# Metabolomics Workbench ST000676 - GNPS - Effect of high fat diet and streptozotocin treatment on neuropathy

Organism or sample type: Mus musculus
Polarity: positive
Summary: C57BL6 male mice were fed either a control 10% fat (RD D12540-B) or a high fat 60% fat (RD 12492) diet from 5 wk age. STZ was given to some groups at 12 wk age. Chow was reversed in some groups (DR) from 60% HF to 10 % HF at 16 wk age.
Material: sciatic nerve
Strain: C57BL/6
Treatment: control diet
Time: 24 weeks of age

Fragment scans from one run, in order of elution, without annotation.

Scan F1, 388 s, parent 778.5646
mzs: [184.073, 579.533, 593.545, 605.548, 637.517, 720.553, 778.574]
intensities: [130, 359, 62, 42, 89, 459, 999]

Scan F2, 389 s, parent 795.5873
mzs: [579.534, 654.553, 778.560]
intensities: [999, 107, 200]

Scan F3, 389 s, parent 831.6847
mzs: [184.073, 626.520, 647.503, 648.504, 651.648, 669.654, 758.570, 772.498, 831.691]
intensities: [183, 16, 43, 260, 18, 23, 25, 296, 999]

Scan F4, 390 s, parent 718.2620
mzs: [184.073, 185.075, 575.502, 576.505, 577.509, 603.536]
intensities: [608, 62, 116, 464, 999, 59]

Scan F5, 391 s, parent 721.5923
mzs: [184.073, 185.075, 285.242, 286.245, 313.273, 314.276, 523.472, 524.475, 541.485, 542.486, 704.538, 719.260]
intensities: [999, 182, 315, 229, 314, 281, 224, 970, 69, 316, 49, 42]

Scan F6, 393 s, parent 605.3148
mzs: [117.010, 265.252, 347.176, 575.304, 605.313]
intensities: [56, 12, 13, 279, 999]

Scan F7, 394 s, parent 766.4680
mzs: [339.289, 625.517]
intensities: [180, 999]

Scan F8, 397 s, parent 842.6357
mzs: [184.072, 657.581, 784.587]
intensities: [100, 480, 999]

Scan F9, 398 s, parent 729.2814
mzs: [184.075, 264.270, 265.269, 530.544, 531.523, 547.512, 547.541, 548.529, 548.557, 549.534, 566.539, 567.551, 710.594, 711.600]
intensities: [266, 341, 243, 103, 103, 134, 119, 411, 101, 906, 288, 562, 216, 999]

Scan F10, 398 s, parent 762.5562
mzs: [184.072, 185.076, 186.075, 265.274, 387.289, 535.528, 547.526, 564.539, 565.538, 577.520, 605.546, 675.505, 727.590, 745.601]
intensities: [567, 140, 65, 41, 123, 48, 197, 49, 225, 269, 93, 41, 999, 645]

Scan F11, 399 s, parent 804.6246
mzs: [184.073, 605.550, 619.561, 663.538, 746.567]
intensities: [111, 242, 148, 39, 999]

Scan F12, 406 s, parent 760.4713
mzs: [86.097, 124.999, 184.072, 184.856, 184.964, 185.064, 185.167, 478.329, 496.340, 504.344, 577.517, 758.161]
intensities: [52, 107, 999, 64, 39, 139, 71, 37, 137, 53, 52, 388]

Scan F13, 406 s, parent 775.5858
mzs: [339.290, 340.292, 385.274, 386.277, 390.275, 391.280, 508.284, 509.284, 633.530, 634.529, 757.534, 773.059]
intensities: [92, 72, 872, 999, 572, 467, 42, 81, 39, 530, 69, 33]

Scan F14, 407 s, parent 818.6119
mzs: [184.072, 677.551, 760.585, 818.609]
intensities: [181, 109, 999, 711]

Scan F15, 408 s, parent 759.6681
mzs: [184.073, 185.076, 741.615, 758.165]
intensities: [999, 102, 30, 47]

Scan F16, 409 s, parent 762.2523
mzs: [125.000, 184.073, 185.075, 186.077, 760.160]
intensities: [60, 999, 310, 73, 34]

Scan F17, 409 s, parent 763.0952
mzs: [124.999, 184.073, 185.076, 186.077, 760.163]
intensities: [47, 999, 343, 161, 31]

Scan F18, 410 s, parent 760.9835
mzs: [86.097, 125.000, 184.072, 184.857, 184.966, 185.066, 185.168, 496.340, 504.345, 577.519, 758.163]
intensities: [57, 129, 999, 83, 49, 84, 52, 87, 37, 38, 199]

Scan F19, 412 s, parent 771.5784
mzs: [184.073, 262.253, 263.254, 573.541, 590.550, 591.554, 599.503, 628.534, 629.540, 630.544, 723.491, 753.602, 760.584, 761.590]
intensities: [464, 69, 51, 208, 70, 330, 99, 93, 81, 411, 132, 943, 999, 83]

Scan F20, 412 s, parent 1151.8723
mzs: [184.072, 599.495, 723.493, 724.493, 760.586, 761.586, 782.565, 783.573, 1151.863]
intensities: [84, 30, 74, 37, 847, 511, 999, 524, 556]

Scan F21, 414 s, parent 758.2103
mzs: [184.072, 185.076, 264.269, 560.542, 578.548, 740.603]
intensities: [999, 37, 50, 123, 194, 494]

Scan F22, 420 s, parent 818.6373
mzs: [184.072, 633.581, 677.551, 760.586]
intensities: [79, 999, 517, 598]

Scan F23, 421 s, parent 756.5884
mzs: [184.073, 262.253, 263.256, 264.263, 558.559, 575.564, 576.566, 594.582, 605.540, 615.534, 697.491, 737.618, 738.612, 756.593]
intensities: [159, 29, 26, 9, 14, 24, 90, 39, 11, 44, 10, 11, 222, 999]

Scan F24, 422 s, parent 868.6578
mzs: [184.073, 683.597, 810.602]
intensities: [92, 389, 999]

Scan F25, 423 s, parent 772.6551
mzs: [184.072, 264.266, 574.556, 592.566, 603.536, 610.576, 629.540, 630.544, 631.546, 754.617]
intensities: [71, 69, 163, 794, 38, 999, 57, 44, 175, 411]

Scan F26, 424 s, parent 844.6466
mzs: [184.073, 659.595, 786.601]
intensities: [43, 999, 330]

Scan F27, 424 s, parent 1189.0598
mzs: [289.149, 937.109, 993.647, 1050.188, 1087.336, 1120.358, 1120.696, 1123.721, 1173.261, 1177.708, 1183.385, 1183.722, 1184.061, 1189.059]
intensities: [50, 66, 63, 70, 84, 333, 78, 46, 70, 72, 999, 219, 59, 81]

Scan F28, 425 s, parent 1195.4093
mzs: [289.149, 1050.695, 1088.009, 1120.697, 1121.023, 1140.038, 1178.380, 1183.723, 1184.054, 1184.387, 1189.729, 1195.407]
intensities: [35, 30, 62, 37, 290, 50, 63, 100, 999, 119, 135, 93]

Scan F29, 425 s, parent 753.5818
mzs: [339.290, 340.292, 363.289, 364.292, 365.264, 389.303, 390.305, 391.277, 414.277, 415.283, 486.294, 611.540, 612.544, 735.555]
intensities: [238, 187, 595, 796, 145, 356, 671, 291, 132, 131, 50, 75, 999, 100]

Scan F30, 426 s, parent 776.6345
mzs: [184.073, 185.076, 340.292, 385.273, 387.289, 390.277, 392.291, 510.299, 578.525, 579.526, 591.561, 597.533, 635.540, 758.548]
intensities: [313, 86, 57, 434, 999, 524, 219, 79, 57, 154, 61, 56, 507, 63]

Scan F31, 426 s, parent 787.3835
mzs: [125.000, 184.073, 185.076, 785.092]
intensities: [37, 999, 227, 81]

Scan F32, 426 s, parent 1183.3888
mzs: [289.153, 614.325, 887.576, 937.104, 1050.198, 1087.339, 1120.355, 1120.702, 1123.736, 1139.369, 1173.261, 1177.707, 1178.051, 1183.387]
intensities: [50, 36, 52, 76, 83, 96, 375, 111, 74, 66, 103, 90, 41, 999]

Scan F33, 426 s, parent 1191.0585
mzs: [289.151, 924.471, 937.607, 1094.986, 1122.044, 1122.364, 1128.018, 1173.763, 1179.039, 1179.381, 1179.713, 1185.062, 1185.388, 1191.048]
intensities: [41, 35, 41, 47, 53, 99, 115, 41, 38, 35, 31, 171, 627, 999]

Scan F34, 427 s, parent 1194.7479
mzs: [289.150, 1050.198, 1087.346, 1087.681, 1120.360, 1120.693, 1173.270, 1177.709, 1183.383, 1183.715, 1184.050, 1189.063, 1189.412, 1194.745]
intensities: [63, 57, 65, 49, 295, 88, 55, 58, 999, 364, 45, 155, 61, 114]

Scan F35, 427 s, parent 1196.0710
mzs: [289.154, 786.610, 1088.667, 1121.367, 1121.697, 1140.709, 1174.254, 1178.720, 1179.045, 1184.388, 1184.722, 1185.062, 1190.404, 1190.714]
intensities: [44, 52, 60, 82, 300, 48, 53, 64, 85, 227, 999, 84, 183, 52]

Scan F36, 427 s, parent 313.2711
mzs: [57.034, 57.073, 71.088, 81.072, 83.084, 85.103, 91.055, 95.085, 109.103, 149.022, 205.085, 239.073, 257.249, 313.274]
intensities: [17, 35, 19, 18, 23, 22, 152, 9, 12, 237, 69, 16, 58, 999]

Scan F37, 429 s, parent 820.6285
mzs: [184.072, 633.575, 634.583, 635.585, 679.566, 761.585, 762.591]
intensities: [306, 43, 63, 352, 999, 31, 198]

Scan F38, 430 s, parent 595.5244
mzs: [239.232, 264.277, 265.262, 266.275, 311.256, 313.272, 339.290, 341.301, 565.547, 577.521, 577.580]
intensities: [45, 56, 89, 66, 30, 711, 540, 39, 57, 999, 75]

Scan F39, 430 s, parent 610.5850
mzs: [59.063, 252.268, 264.267, 282.278, 562.554, 574.551, 575.500, 592.566, 610.586]
intensities: [134, 57, 289, 39, 80, 228, 31, 751, 999]

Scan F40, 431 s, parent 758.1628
mzs: [184.073, 265.272, 266.276, 313.272, 339.297, 561.540, 576.549, 577.564, 579.539, 595.585, 596.580, 617.551, 739.623, 740.634]
intensities: [999, 147, 168, 228, 174, 184, 109, 837, 228, 894, 199, 145, 212, 124]

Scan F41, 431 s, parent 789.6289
mzs: [184.073, 185.077, 264.268, 562.555, 574.555, 576.575, 592.565, 604.537, 610.576, 702.543, 754.621, 772.629]
intensities: [103, 33, 114, 59, 300, 34, 340, 57, 37, 61, 999, 610]

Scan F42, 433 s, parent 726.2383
mzs: [335.254, 335.269, 337.277, 339.293, 363.299, 388.237, 388.266, 388.289, 390.265, 392.301, 462.306, 585.519, 683.467, 683.492]
intensities: [117, 132, 132, 999, 127, 65, 142, 65, 153, 154, 71, 530, 72, 449]

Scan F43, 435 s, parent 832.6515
mzs: [184.073, 647.598, 652.598, 774.599, 814.656, 832.649]
intensities: [112, 82, 59, 999, 114, 591]

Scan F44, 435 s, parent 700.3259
mzs: [261.252, 311.257, 313.272, 313.286, 339.298, 362.236, 364.263, 390.274, 559.512, 561.509]
intensities: [47, 999, 340, 153, 583, 512, 165, 758, 545, 205]

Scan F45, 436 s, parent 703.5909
mzs: [311.258, 312.262, 313.274, 314.277, 339.289, 340.293, 364.261, 365.265, 390.277, 391.281, 393.296, 463.302, 562.528, 685.536]
intensities: [156, 137, 289, 262, 950, 999, 621, 547, 161, 173, 90, 107, 763, 131]

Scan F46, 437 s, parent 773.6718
mzs: [184.073, 185.075, 264.268, 265.272, 563.559, 574.555, 575.556, 577.579, 592.566, 593.569, 611.580, 755.622]
intensities: [229, 45, 79, 52, 45, 51, 272, 32, 55, 322, 33, 999]

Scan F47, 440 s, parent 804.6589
mzs: [184.072, 388.262, 390.276, 415.319, 417.335, 663.572, 746.605]
intensities: [123, 163, 56, 144, 401, 216, 999]

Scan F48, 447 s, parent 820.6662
mzs: [184.073, 606.548, 622.582, 634.573, 635.589, 640.600, 679.564, 762.604, 802.655]
intensities: [300, 32, 36, 54, 395, 87, 524, 999, 204]

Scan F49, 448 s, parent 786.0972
mzs: [124.998, 184.073, 264.270, 588.572, 606.580, 767.647, 768.633]
intensities: [30, 999, 43, 117, 135, 67, 457]

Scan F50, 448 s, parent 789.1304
mzs: [86.097, 124.999, 184.072, 185.074, 786.104]
intensities: [36, 82, 999, 74, 49]

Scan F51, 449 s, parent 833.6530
mzs: [184.072, 467.366, 605.551, 647.598, 648.601, 650.584, 653.593, 746.569, 774.578, 775.616, 788.600, 833.659]
intensities: [48, 8, 122, 8, 100, 44, 11, 102, 90, 9, 9, 999]

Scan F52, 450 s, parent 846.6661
mzs: [184.072, 661.613, 788.617]
intensities: [84, 999, 822]

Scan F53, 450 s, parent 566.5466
mzs: [252.273, 264.266, 282.274, 493.390, 518.541, 530.531, 548.540, 566.553]
intensities: [47, 563, 42, 60, 32, 80, 999, 232]

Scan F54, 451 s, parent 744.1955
mzs: [184.072, 339.289, 340.279, 340.294, 341.293, 353.308, 354.309, 404.297, 405.290, 602.564, 603.532, 605.568, 628.531, 629.538]
intensities: [344, 90, 40, 80, 49, 86, 64, 81, 66, 154, 999, 37, 45, 61]

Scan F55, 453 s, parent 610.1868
mzs: [221.084, 266.999, 281.050, 311.259, 313.272, 326.963, 337.278, 339.291, 355.071, 400.987, 415.032, 575.503, 593.520, 610.182]
intensities: [68, 61, 75, 156, 34, 23, 19, 188, 370, 38, 33, 340, 41, 999]

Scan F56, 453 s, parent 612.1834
mzs: [221.083, 267.999, 268.999, 312.265, 339.290, 340.295, 355.070, 356.070, 357.069, 417.041, 576.505, 577.508, 579.126, 612.183]
intensities: [51, 43, 50, 49, 55, 50, 126, 68, 225, 38, 122, 90, 38, 999]

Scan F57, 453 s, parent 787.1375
mzs: [184.073, 185.076, 588.581, 606.599, 768.631]
intensities: [999, 41, 33, 48, 83]

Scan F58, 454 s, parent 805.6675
mzs: [184.073, 392.292, 393.295, 413.303, 414.308, 415.324, 416.321, 536.316, 537.317, 606.546, 620.581, 664.573, 747.619, 787.586]
intensities: [640, 460, 383, 875, 999, 40, 53, 63, 88, 39, 72, 601, 48, 118]

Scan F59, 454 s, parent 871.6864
mzs: [184.074, 685.612, 686.616, 687.619, 788.618, 813.686]
intensities: [83, 71, 999, 30, 284, 118]

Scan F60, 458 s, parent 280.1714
mzs: [121.027, 122.031, 149.023, 150.026, 205.086, 206.090]
intensities: [55, 38, 973, 999, 65, 170]
